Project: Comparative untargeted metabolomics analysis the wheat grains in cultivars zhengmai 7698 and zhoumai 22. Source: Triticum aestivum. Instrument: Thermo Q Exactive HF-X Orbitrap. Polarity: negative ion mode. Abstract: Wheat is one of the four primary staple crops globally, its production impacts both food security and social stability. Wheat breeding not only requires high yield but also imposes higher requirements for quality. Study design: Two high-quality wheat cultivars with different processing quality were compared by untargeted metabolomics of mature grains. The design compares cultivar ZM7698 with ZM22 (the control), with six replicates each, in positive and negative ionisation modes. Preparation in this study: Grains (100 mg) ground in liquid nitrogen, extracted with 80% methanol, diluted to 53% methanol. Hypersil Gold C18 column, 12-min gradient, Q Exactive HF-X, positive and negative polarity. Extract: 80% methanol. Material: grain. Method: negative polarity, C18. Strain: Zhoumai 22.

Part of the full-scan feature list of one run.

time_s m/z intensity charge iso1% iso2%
83 203.1031 3.5e6 - - -
83 533.1723 3.1e6 - - -
83 688.1714 3.1e6 - - -
83 831.2617 3.0e6 - - -
83 565.1618 2.3e6 - - -
83 654.2180 2.3e6 - - -
83 290.0881 2.2e6 - - -
83 398.1301 2.1e6 - - -
83 134.7872 2.0e6 - - -
83 259.0570 1.9e6 - - -
83 743.2455 1.8e6 - - -
83 289.0680 1.4e6 - - -
84 207.0503 9.7e6 - - -
84 341.0843 8.5e6 - - -
84 340.9964 5.7e6 - - -
84 203.0190 5.5e6 - - -
84 695.1891 5.1e6 1 28 -
84 341.2309 4.4e6 - - -
84 486.1466 4.3e6 - - -
84 285.0647 4.0e6 - - -
84 344.1165 3.9e6 - - -
84 503.2180 3.6e6 - - -
84 217.0348 3.3e6 - - -
84 670.2134 3.3e6 - - -
84 503.3798 3.2e6 - - -
84 851.2271 2.3e6 - - -
84 549.4142 1.9e6 - - -
84 154.9975 1.9e6 - - -
84 341.0502 1.8e6 - - -
84 313.1141 1.6e6 - - -
84 152.9852 1.6e6 - - -
84 521.1718 7.4e6 1 27 -
84 491.1613 6.9e6 - - -
84 268.0752 6.8e6 1 19 -
84 461.1506 6.3e6 - - -
84 873.2723 5.4e6 1 43 -
84 615.1536 4.9e6 - - -
84 785.2566 4.2e6 1 63 -
84 177.0396 3.8e6 - - -
84 967.3147 3.0e6 - - -
84 548.9266 2.8e6 - - -
84 812.2670 2.7e6 - - -
84 116.0341 2.5e6 - - -
84 925.2428 2.2e6 - - -
84 158.0448 2.0e6 - - -
84 727.2133 1.9e6 - - -
84 112.0397 1.9e6 - - -
84 115.9235 1.8e6 - - -
84 166.0169 1.7e6 - - -
84 611.1938 1.7e6 - - -
85 445.1196 7.6e6 1 32 -
85 810.2460 6.8e6 1 40 -
85 221.5145 6.4e6 - - -
85 607.1718 6.3e6 - - -
85 933.2946 5.9e6 - - -
85 561.1671 5.7e6 - - -
85 655.2095 5.6e6 - - -
85 653.2150 5.4e6 - - -
85 447.1356 4.2e6 - - -
85 648.2468 3.5e6 - - -
85 707.2725 3.4e6 - - -
85 371.1192 2.9e6 - - -
85 1475.4772 2.6e6 - - -
85 728.2106 2.6e6 - - -
85 519.1566 2.4e6 - - -
85 547.1875 2.2e6 - - -
85 179.0506 2.2e6 - - -
85 311.0981 2.1e6 - - -
85 218.0663 2.1e6 - - -
85 192.0172 2.0e6 - - -
85 345.0491 1.9e6 - - -
85 125.7927 1.9e6 - - -
85 174.0762 1.8e6 - - -
85 411.0600 1.8e6 - - -
85 857.2397 1.6e6 - - -
85 646.1921 1.5e6 - - -
85 137.2920 1.4e6 - - -
85 111.9258 8.6e6 - - -
85 1129.3667 8.1e6 1 53 -
85 1151.3721 8.0e6 1 69 27
85 850.2253 7.7e6 - - -
85 1331.4328 7.4e6 1 51 26
85 119.0336 6.2e6 - - -
85 740.2475 5.9e6 - - -
85 1313.4236 5.5e6 1 78 -
85 111.9284 5.3e6 - - -
85 1105.3062 5.2e6 1 51 -
85 323.0982 4.9e6 - - -
85 191.0659 4.9e6 - - -
85 623.2039 4.7e6 - - -
85 605.1572 4.0e6 - - -
85 485.1508 3.7e6 - - -
85 1035.3252 3.6e6 1 36 -
85 806.2700 3.5e6 - - -
85 145.0131 3.4e6 - - -
85 112.0374 3.3e6 - - -
85 1047.3107 3.2e6 - - -
85 693.2572 2.9e6 - - -
85 794.2574 2.9e6 - - -
85 693.2099 2.8e6 - - -
